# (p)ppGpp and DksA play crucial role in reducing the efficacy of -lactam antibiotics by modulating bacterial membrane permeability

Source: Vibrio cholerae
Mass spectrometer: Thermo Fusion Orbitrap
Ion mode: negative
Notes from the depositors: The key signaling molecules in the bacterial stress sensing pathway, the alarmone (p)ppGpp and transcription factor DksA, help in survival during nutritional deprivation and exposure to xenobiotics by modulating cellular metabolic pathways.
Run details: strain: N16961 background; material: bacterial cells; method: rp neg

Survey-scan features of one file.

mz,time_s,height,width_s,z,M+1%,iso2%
182.9546,208,2.9e3,34,-,-,-
91.0138,210,1.7e4,14,-,-,-
700.0777,210,4.5e3,21,-,-,-
195.8552,210,4.3e3,30,-,-,-
433.8715,210,3.2e3,11,-,-,-
169.0506,210,3.0e3,7,-,-,-
140.0352,210,2.5e3,23,-,-,-
90.9925,212,1.6e4,7,-,-,-
148.9496,212,5.6e3,32,-,-,-
256.8221,212,5.5e3,42,-,-,-
277.0865,212,5.5e3,7,-,-,-
220.8453,212,4.5e3,73,-,-,-
73.0293,212,4.2e3,99,-,-,-
165.8439,212,3.1e3,32,-,-,-
181.9377,212,2.7e3,25,-,-,-
367.0622,214,2.4e4,7,-,-,-
418.0593,214,1.1e4,7,-,-,-
114.9896,214,5.6e3,21,-,-,-
232.9351,214,4.8e3,78,-,-,-
556.8166,214,3.8e3,32,-,-,-
85.0293,214,3.7e3,64,-,-,-
111.0086,214,3.4e3,42,-,-,-
180.8996,215,2.0e4,35,-,-,-
136.8630,215,1.0e4,39,-,-,-
170.0458,215,6.2e3,7,-,-,-
664.2689,215,5.6e3,9,-,-,-
233.9470,215,4.1e3,69,-,-,-
135.0308,215,3.8e3,11,-,-,-
288.9367,215,3.5e3,34,-,-,-
266.8509,215,3.2e3,21,-,-,-
263.0442,217,1.9e4,7,-,-,-
91.0144,217,1.7e4,23,-,-,-
375.8781,217,1.6e4,81,-,-,-
326.9036,217,1.5e4,115,-,-,-
411.8813,217,8.3e3,35,-,-,-
392.8684,217,5.6e3,78,-,-,-
462.8787,217,5.2e3,60,-,-,-
203.8444,217,4.5e3,80,-,-,-
300.9024,217,3.5e3,37,-,-,-
387.8757,217,3.4e3,53,-,-,-
257.9189,217,3.2e3,9,-,-,-
113.0002,217,2.8e3,11,-,-,-
197.8898,219,1.7e4,80,-,-,-
310.9312,219,1.6e4,57,-,-,-
533.1741,219,8.8e3,7,-,-,-
223.8395,219,8.8e3,35,-,-,-
520.9106,219,5.7e3,14,-,-,-
460.8560,219,5.1e3,53,-,-,-
343.8674,219,5.1e3,138,-,-,-
316.8748,219,5.0e3,62,-,-,-
370.8864,219,4.9e3,111,-,-,-
94.9249,219,4.3e3,7,-,-,-
387.1145,219,4.3e3,7,-,-,-
240.9288,219,4.1e3,12,-,-,-
350.9285,219,4.1e3,39,-,-,-
469.9132,219,4.0e3,53,-,-,-
146.9341,219,3.8e3,14,-,-,-
106.9435,219,3.5e3,21,-,-,-
125.0243,219,2.6e3,16,-,-,-
265.9509,221,1.2e4,78,-,-,-
378.9186,221,1.1e4,46,-,-,-
750.1360,221,5.6e3,19,-,-,-
446.9061,221,5.5e3,44,-,-,-
243.9562,221,5.0e3,127,-,-,-
201.1133,221,4.4e3,57,-,-,-
169.8336,221,4.4e3,12,-,-,-
257.9548,221,3.7e3,16,-,-,-
511.7923,221,3.3e3,11,-,-,-
301.9184,221,2.9e3,18,-,-,-
368.9995,221,2.8e3,11,-,-,-
91.0145,223,1.4e4,16,-,-,-
394.8909,223,1.3e4,64,-,-,-
333.9383,223,1.2e4,80,-,-,-
210.9497,223,8.8e3,255,-,-,-
289.8856,223,7.5e3,21,-,-,-
269.8451,223,7.2e3,37,-,-,-
443.8311,223,5.4e3,18,-,-,-
118.9324,223,4.6e3,73,-,-,-
141.0556,223,4.6e3,73,-,-,-
313.9381,223,3.6e3,19,-,-,-
215.8867,223,3.4e3,23,-,-,-
182.9193,223,3.3e3,19,-,-,-
393.8496,223,2.7e3,11,-,-,-
127.0399,224,2.1e4,9,-,-,-
238.9317,224,1.1e4,37,-,-,-
90.9954,224,1.1e4,55,-,-,-
376.0666,224,9.1e3,7,-,-,-
172.8301,224,5.8e3,42,-,-,-
197.8522,224,4.3e3,23,-,-,-
261.8134,224,4.0e3,11,-,-,-
94.9948,224,3.8e3,60,-,-,-
212.8847,224,3.6e3,12,-,-,-
269.9065,224,3.3e3,12,-,-,-
222.8300,224,3.3e3,14,-,-,-
289.9733,226,2.1e4,7,-,-,-
226.9661,226,1.4e4,129,-,-,-
191.8550,226,1.0e4,64,-,-,-
168.8362,226,9.3e3,23,-,-,-
279.8569,226,5.8e3,85,-,-,-
526.1309,226,5.8e3,21,-,-,-
